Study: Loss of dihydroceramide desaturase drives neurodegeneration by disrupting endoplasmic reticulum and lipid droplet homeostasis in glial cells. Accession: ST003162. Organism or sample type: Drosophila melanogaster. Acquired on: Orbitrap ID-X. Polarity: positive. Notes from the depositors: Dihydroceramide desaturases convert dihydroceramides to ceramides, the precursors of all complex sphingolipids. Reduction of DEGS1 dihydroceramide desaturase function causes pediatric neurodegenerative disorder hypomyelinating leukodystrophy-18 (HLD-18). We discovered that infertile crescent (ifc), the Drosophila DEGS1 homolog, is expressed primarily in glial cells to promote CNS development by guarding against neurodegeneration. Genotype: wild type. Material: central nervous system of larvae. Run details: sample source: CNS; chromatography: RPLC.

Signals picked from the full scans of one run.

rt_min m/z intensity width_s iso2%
16.38 656.226 5.5e4 4 37
16.38 609.325 5.1e4 6 -
16.38 727.508 5.5e4 6 -
16.40 253.239 1.1e5 18 -
16.41 1121.801 5.3e4 7 -
16.44 541.538 6.1e4 17 -
16.44 850.501 5.3e4 7 -
16.44 872.483 8.0e4 8 -
16.44 844.295 5.1e4 5 -
16.45 962.465 1.7e5 7 -
16.45 865.463 6.5e4 7 -
16.46 756.552 1.4e5 9 -
16.46 780.493 1.1e5 6 19
16.46 956.453 7.9e4 8 -
16.46 985.451 6.5e4 8 -
16.46 829.643 3.2e5 5 15
16.46 1484.067 3.0e5 5 44
16.46 843.658 3.0e5 6 -
16.46 940.483 2.4e5 7 -
16.46 580.494 7.4e4 8 -
16.46 656.582 7.2e4 5 -
16.46 802.476 7.0e4 7 -
16.47 601.519 2.9e5 6 9
16.47 918.502 1.7e5 6 -
16.47 787.596 1.5e5 6 -
16.47 826.490 1.1e5 7 -
16.47 447.396 1.0e5 44 -
16.47 848.472 1.0e5 8 -
16.47 854.489 8.6e4 7 -
16.47 963.469 7.9e4 8 -
16.47 843.480 6.6e4 7 -
16.47 737.579 5.1e4 7 -
16.48 849.497 1.0e5 7 -
16.49 540.535 1.6e5 15 -
16.49 984.447 1.2e5 8 -
16.49 941.487 1.1e5 7 -
16.49 1006.429 6.8e4 8 -
16.49 919.505 6.5e4 7 -
16.49 978.432 6.1e4 8 -
16.49 845.665 4.8e4 5 -
16.49 871.479 1.8e5 8 -
16.49 766.655 7.3e4 5 -
16.49 744.589 5.6e4 8 -
16.50 687.517 1.2e5 5 16
16.50 976.561 7.2e4 5 38
16.50 934.515 6.8e4 5 36
16.51 752.640 1.8e5 5 17
16.51 543.342 5.1e4 19 -
16.51 647.544 1.3e5 5 -
16.52 818.279 1.8e5 5 53
16.52 688.588 1.1e5 5 -
16.53 646.541 3.2e5 5 -
16.53 817.259 1.6e5 4 38
16.53 831.274 4.9e4 5 51
16.54 225.207 1.9e5 34 -
16.54 623.465 1.0e5 5 -
16.54 752.520 6.7e4 7 -
16.55 887.562 9.5e4 5 -
16.55 910.637 6.2e4 5 -
16.56 882.606 2.3e5 6 -
16.56 865.580 7.1e4 6 -
16.58 732.553 2.8e5 2 -
16.58 690.507 8.9e4 2 -
16.58 757.557 8.3e4 2 -
16.58 760.463 7.8e4 9 -
16.58 605.550 6.1e4 7 -
16.58 788.543 5.0e4 3 -
16.58 888.566 4.9e4 5 -
16.59 665.583 8.7e4 14 -
16.60 890.620 9.6e4 8 -
16.60 760.660 6.1e4 4 -
16.60 784.071 5.7e4 5 -
16.60 929.514 5.4e4 10 -
16.60 399.770 5.0e4 7 -
16.61 861.705 2.5e5 6 -
16.61 1220.832 2.0e5 4 44
16.61 780.060 8.9e4 4 -
16.61 785.575 7.4e4 5 -
16.61 974.497 7.0e4 10 -
16.62 958.530 3.8e5 8 16
16.62 676.528 3.3e5 5 13
16.62 798.541 2.8e5 6 18
16.62 844.537 2.0e5 7 19
16.62 1192.801 1.6e5 5 47
16.62 383.321 1.1e5 6 -
16.62 847.689 2.7e5 6 18
16.62 980.512 2.4e5 10 -
16.62 611.465 1.5e5 6 -
16.62 761.621 1.4e5 7 -
16.62 840.525 1.3e5 8 33
16.62 771.575 1.3e5 4 -
16.62 634.540 9.7e4 5 -
16.62 881.540 9.5e4 6 -
16.62 861.527 9.2e4 10 -
16.62 627.438 8.5e4 5 -
16.62 952.522 7.4e4 5 -
16.62 1371.040 6.8e4 3 -
16.62 918.542 6.7e4 9 -
16.62 996.479 6.7e4 8 -
16.62 880.541 5.3e4 5 -
